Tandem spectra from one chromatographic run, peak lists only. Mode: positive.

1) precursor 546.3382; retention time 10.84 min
```
529.3184; 100
528.2299; 26
511.2637; 16
530.0172; 5
415.2029; 5
473.2639; 4
```

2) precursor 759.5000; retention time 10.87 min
```
742.9475; 100
605.5671; 57
741.3098; 21
724.3997; 13
345.1469; 7
668.3727; 6
715.4346; 6
184.0353; 5
686.4200; 5
703.3848; 5
504.1315; 4
453.1769; 4
699.4666; 4
623.3102; 4
281.0367; 3
282.0190; 3
```

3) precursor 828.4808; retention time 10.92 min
```
629.5507; 100
643.5524; 16
811.4339; 15
810.3820; 15
628.5988; 12
793.4908; 9
627.5045; 7
630.2386; 5
741.6591; 4
775.3893; 4
414.2903; 4
```

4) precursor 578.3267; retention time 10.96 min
```
543.2573; 100
561.2834; 17
393.1933; 8
209.0506; 4
543.9821; 4
```

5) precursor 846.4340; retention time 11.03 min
```
415.2266; 100
432.2310; 100
811.3026; 9
418.3326; 8
803.5391; 7
765.3185; 7
390.1030; 7
417.0853; 6
802.5899; 6
553.3251; 6
279.0504; 5
554.2678; 5
564.5199; 5
657.2747; 4
828.3724; 4
829.2904; 4
535.3471; 4
522.4468; 3
```

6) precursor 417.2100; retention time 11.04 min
```
119.0591; 100
120.0506; 70
297.1147; 26
121.0588; 20
296.0997; 18
279.0798; 7
127.0144; 7
295.0884; 5
132.9994; 5
278.0699; 5
127.9966; 4
134.0103; 4
91.0461; 4
399.1910; 3
281.1164; 3
280.1043; 3
```

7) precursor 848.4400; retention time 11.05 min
```
830.5696; 100
747.5674; 89
831.3801; 86
434.2375; 83
416.1640; 72
813.4442; 51
649.5173; 50
383.1304; 44
417.2067; 38
433.2546; 38
818.7378; 37
663.6569; 36
222.0768; 28
415.2469; 27
588.4563; 19
517.0815; 18
659.4864; 17
806.7815; 17
397.3464; 16
729.8286; 16
735.4818; 15
432.1429; 15
777.4810; 15
805.4578; 15
509.3948; 14
628.2579; 14
788.5813; 13
799.5281; 13
559.1857; 13
637.7632; 13
829.5689; 13
744.3335; 12
714.3107; 12
804.6331; 12
392.2296; 12
748.5815; 11
```

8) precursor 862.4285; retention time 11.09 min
```
827.4222; 100
845.4603; 99
677.6336; 90
651.6265; 34
535.3433; 29
644.9653; 26
706.5507; 25
415.4069; 22
801.0647; 21
809.6454; 21
832.0344; 19
525.1714; 17
728.3426; 17
844.3404; 17
757.0275; 16
655.7289; 16
777.2846; 15
395.3817; 13
582.1480; 13
816.4539; 13
724.4961; 13
673.4462; 13
325.1715; 13
744.4192; 12
725.1208; 12
833.3171; 12
831.2727; 12
618.4775; 11
758.5346; 10
662.5009; 10
767.5101; 10
503.3399; 10
380.3389; 9
729.3386; 9
764.6735; 9
763.7503; 9
```

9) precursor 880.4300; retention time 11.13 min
```
863.5124; 100
862.4122; 82
845.4990; 43
793.5485; 34
695.6107; 26
844.6679; 21
820.4240; 14
852.3625; 12
727.9736; 12
824.4100; 11
777.4808; 10
730.3862; 9
789.5475; 9
837.3597; 9
809.3889; 9
807.5797; 9
763.4297; 8
450.2907; 8
838.1302; 8
496.2988; 8
719.3018; 7
836.5897; 7
597.4526; 7
760.5793; 7
848.4415; 7
579.6248; 7
639.3334; 7
699.8408; 6
493.3877; 6
581.5482; 6
749.2401; 6
531.5877; 6
477.2751; 6
810.5569; 6
454.2571; 5
834.4475; 5
```

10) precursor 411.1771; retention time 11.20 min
```
132.9971; 100
261.0514; 34
243.0347; 31
393.2297; 18
111.0100; 10
277.0576; 9
392.3075; 5
394.2438; 5
118.9931; 4
375.2384; 4
```

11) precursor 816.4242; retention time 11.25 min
```
631.5837; 100
605.4993; 13
799.4326; 12
798.3498; 11
630.6017; 8
781.3991; 6
629.5828; 5
617.6059; 4
```

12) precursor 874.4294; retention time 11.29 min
```
857.3357; 100
689.5623; 82
741.4348; 68
856.4393; 55
839.4163; 41
614.4864; 33
830.5056; 26
569.3510; 21
787.4459; 21
459.3862; 19
675.6208; 19
865.7491; 16
740.4002; 16
559.0365; 16
812.7087; 15
773.6864; 15
811.5530; 14
283.0964; 14
838.5762; 13
437.2284; 12
858.2639; 10
821.5339; 9
793.4266; 9
842.2386; 9
592.6371; 9
814.4925; 8
500.6602; 8
765.3138; 8
843.2179; 8
852.1981; 8
844.3965; 8
494.3412; 7
607.3847; 7
760.3895; 7
606.6739; 7
818.0858; 7
```

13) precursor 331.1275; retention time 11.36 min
```
275.0429; 100
174.9542; 58
313.1485; 37
231.0268; 35
83.0443; 8
226.9917; 7
312.1851; 6
180.9693; 6
331.1248; 6
285.1276; 5
303.1862; 4
249.1153; 4
314.1591; 3
295.1334; 3
101.0318; 3
```

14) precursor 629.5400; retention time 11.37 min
```
341.2613; 100
345.2445; 29
342.2699; 29
343.2718; 17
611.3051; 14
612.2864; 12
271.1964; 10
387.2550; 8
289.2019; 7
267.1987; 7
555.5775; 4
327.2032; 4
573.4159; 4
599.2083; 4
163.1122; 3
203.1410; 3
```

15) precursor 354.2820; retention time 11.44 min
```
103.0527; 100
175.0541; 80
337.1609; 48
266.9612; 4
```

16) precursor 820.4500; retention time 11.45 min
```
803.4108; 100
802.4309; 35
731.3948; 10
804.1899; 4
730.3925; 4
```

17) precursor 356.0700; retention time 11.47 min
```
286.0072; 100
356.0670; 52
285.0072; 43
91.0566; 16
269.9758; 7
267.9967; 6
92.0564; 3
```

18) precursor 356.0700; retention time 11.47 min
```
103.0524; 100
176.0531; 55
175.0572; 51
338.1880; 51
267.9536; 44
266.9351; 41
104.0404; 39
339.1745; 35
177.0322; 22
105.0307; 14
337.2657; 11
286.0217; 5
284.9924; 3
```

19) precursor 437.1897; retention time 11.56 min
```
437.1861; 100
419.2836; 82
210.1191; 58
420.2985; 39
228.1266; 35
363.2050; 17
227.1645; 15
418.2859; 8
381.1614; 7
401.0767; 7
391.2730; 6
402.3722; 5
377.1540; 4
211.0191; 3
303.0659; 3
405.2320; 3
325.0246; 3
367.1891; 3
```

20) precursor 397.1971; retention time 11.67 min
```
119.0438; 100
132.9896; 22
247.0812; 19
379.2117; 18
263.0893; 16
277.0829; 6
229.0130; 5
```

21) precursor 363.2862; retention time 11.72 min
```
333.1670; 100
293.0893; 62
345.1514; 29
263.0807; 23
307.0933; 22
249.0968; 20
195.0749; 19
335.1770; 13
317.1523; 9
271.1656; 8
257.1417; 6
177.0381; 6
241.1065; 5
133.0055; 5
289.1860; 5
89.0281; 3
327.1025; 3
221.1145; 3
```

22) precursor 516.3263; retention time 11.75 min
```
499.2899; 100
443.2290; 22
373.1105; 22
498.2460; 18
507.4364; 8
481.1762; 7
460.1978; 7
504.4225; 5
400.0957; 4
457.2045; 4
```

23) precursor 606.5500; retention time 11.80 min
```
606.5540; 100
589.2999; 32
265.2054; 28
421.1871; 19
571.3040; 19
266.2025; 15
588.3057; 12
267.2116; 11
321.2443; 6
268.2217; 6
532.5239; 6
247.1773; 5
209.0584; 5
597.5812; 5
364.3559; 4
531.4703; 4
322.2426; 4
248.1905; 3
495.2541; 3
543.2562; 3
249.2415; 3
135.0189; 2
550.4295; 2
363.2632; 2
341.2763; 2
151.1327; 2
576.2595; 2
165.0905; 2
553.2540; 2
499.1609; 2
342.2928; 2
137.0502; 2
560.2594; 1
250.2053; 1
149.0830; 1
549.5936; 1
```

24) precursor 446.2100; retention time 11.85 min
```
429.2138; 100
428.2243; 15
430.0943; 15
415.2028; 14
411.1348; 10
355.1731; 5
390.1106; 5
391.1466; 5
427.2944; 4
335.1283; 4
334.0939; 4
333.1026; 3
400.2155; 3
```

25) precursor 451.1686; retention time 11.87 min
```
433.2642; 100
434.2628; 40
395.1479; 34
432.2833; 24
283.1427; 17
257.2285; 13
301.1921; 12
415.2284; 12
405.2010; 11
241.1325; 10
391.1682; 9
317.0930; 9
210.1176; 8
240.1291; 8
242.1572; 8
211.1238; 8
377.1969; 8
392.0197; 7
381.2303; 7
407.2763; 7
363.3398; 6
387.2162; 6
441.8951; 6
177.1250; 6
409.2539; 6
416.3346; 5
423.2392; 5
366.2905; 5
133.0282; 5
349.2285; 5
281.2194; 5
394.1868; 5
279.1461; 5
228.1768; 4
419.3020; 4
410.1254; 4
```

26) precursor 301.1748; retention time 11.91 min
```
283.1242; 100
255.1444; 31
273.1693; 18
245.0757; 18
282.2085; 10
265.1412; 8
240.2112; 8
259.1184; 7
241.1765; 6
284.0833; 6
269.0863; 6
227.1028; 5
213.0730; 4
231.1105; 4
203.0670; 4
217.0849; 4
257.1314; 3
243.1161; 3
173.1564; 3
```

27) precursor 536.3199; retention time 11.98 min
```
519.1751; 100
501.2699; 52
518.3267; 46
503.0924; 28
480.2686; 24
281.0050; 15
520.9275; 10
520.1846; 9
527.4899; 8
459.2135; 7
517.3099; 5
500.3232; 4
462.0771; 4
403.2193; 4
463.2395; 4
528.3505; 3
490.2535; 3
```

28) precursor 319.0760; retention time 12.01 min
```
167.0664; 100
237.1440; 69
221.1494; 45
191.0148; 23
155.0591; 16
127.0533; 15
249.1440; 12
225.0894; 12
145.0638; 11
139.0716; 11
319.0718; 8
291.2273; 8
301.2138; 7
273.2195; 7
185.0769; 6
209.1494; 5
225.0530; 4
197.0947; 4
255.2089; 3
```

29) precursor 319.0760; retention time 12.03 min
```
237.1089; 100
249.1277; 74
301.1772; 64
221.1351; 46
273.1792; 27
225.0571; 26
291.1824; 20
190.9747; 18
151.0415; 17
255.1762; 8
167.0423; 7
277.1234; 7
263.1190; 7
259.2031; 6
300.2228; 5
257.2618; 5
302.0818; 5
245.1995; 5
213.1208; 4
283.2322; 4
262.1073; 4
261.1034; 3
133.1571; 3
```

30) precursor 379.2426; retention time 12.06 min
```
279.1127; 100
361.1984; 31
259.1169; 13
349.1939; 8
323.1056; 5
```

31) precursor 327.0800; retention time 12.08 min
```
281.1136; 100
309.1422; 98
271.0711; 46
291.1670; 44
253.1276; 37
283.1406; 19
257.1628; 18
250.9853; 14
308.2040; 12
221.0663; 12
310.2091; 9
299.1552; 9
295.2129; 7
270.2216; 6
282.1784; 6
223.0742; 5
285.1839; 5
105.0879; 4
269.2098; 4
267.1311; 4
227.1516; 4
133.0988; 4
294.1927; 4
209.1781; 3
217.1861; 3
135.0865; 3
```

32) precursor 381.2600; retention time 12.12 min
```
363.2090; 100
185.0587; 60
364.2239; 32
335.1914; 22
280.1345; 21
325.1220; 19
345.2071; 15
279.1004; 14
307.1679; 10
281.1443; 10
321.2007; 8
362.2707; 7
349.2225; 7
346.2904; 6
353.1904; 6
339.1532; 6
337.2091; 4
255.2203; 4
261.2004; 4
263.2196; 4
245.1202; 4
210.1205; 4
269.1151; 3
311.1420; 3
231.0971; 3
351.2054; 3
```

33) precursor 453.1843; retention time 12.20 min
```
435.2609; 100
436.2841; 61
317.1708; 27
318.1678; 15
319.1373; 7
210.1566; 5
227.1607; 3
```

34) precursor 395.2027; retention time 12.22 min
```
225.0661; 100
377.2089; 31
155.0456; 18
321.1657; 12
245.0596; 8
349.2091; 8
261.0909; 8
335.2475; 5
199.1292; 5
339.1381; 5
132.9815; 5
363.2302; 5
359.1995; 4
378.1914; 4
255.1000; 4
```

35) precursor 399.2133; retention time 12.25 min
```
119.0515; 100
381.2200; 19
279.0982; 13
110.9992; 11
129.0009; 6
311.1207; 6
299.1156; 5
133.0011; 4
```

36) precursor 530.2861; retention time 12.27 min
```
134.9839; 100
419.1972; 90
513.2767; 27
512.2545; 9
363.1861; 6
457.2335; 6
233.0691; 3
```

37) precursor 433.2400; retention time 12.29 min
```
416.2141; 100
415.2504; 67
119.0445; 59
283.1207; 38
253.1010; 36
320.9130; 23
322.8717; 20
377.1726; 15
299.1370; 12
397.1621; 10
398.2311; 10
387.2067; 10
363.2767; 9
359.1878; 8
209.0009; 7
405.2619; 7
173.0266; 6
373.2332; 5
259.2180; 5
265.1113; 5
319.1198; 4
315.1844; 4
333.1922; 4
424.1977; 4
375.2131; 4
345.1428; 3
266.2502; 3
391.2059; 3
```

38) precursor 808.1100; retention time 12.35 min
```
791.0856; 100
634.0926; 41
233.0246; 22
727.1249; 21
570.1351; 18
185.0580; 16
632.0924; 12
568.1315; 11
197.0696; 9
710.1208; 8
633.0924; 7
683.0649; 6
234.0270; 6
244.0865; 4
141.0692; 4
569.1326; 4
393.8322; 3
260.0827; 3
349.8826; 3
366.7894; 3
186.0631; 3
231.0796; 3
```

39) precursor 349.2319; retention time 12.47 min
```
279.1255; 100
249.0957; 59
331.1998; 18
319.2046; 6
321.2189; 6
249.7288; 4
```

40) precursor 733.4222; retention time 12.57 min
```
319.1668; 100
221.0744; 21
249.0401; 12
716.3190; 8
715.2742; 7
```

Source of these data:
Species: Homo sapiens
Instrument: LTQ Orbitrap Velos
Preparation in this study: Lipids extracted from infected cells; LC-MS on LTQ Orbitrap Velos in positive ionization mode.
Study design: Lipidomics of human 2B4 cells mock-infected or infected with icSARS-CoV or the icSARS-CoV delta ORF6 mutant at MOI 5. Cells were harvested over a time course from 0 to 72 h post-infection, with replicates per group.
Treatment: mock infection
Material: cells
Method: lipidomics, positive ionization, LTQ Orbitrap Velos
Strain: 2B4
Time: 72 h post-infection
Dose: MOI 5
Study: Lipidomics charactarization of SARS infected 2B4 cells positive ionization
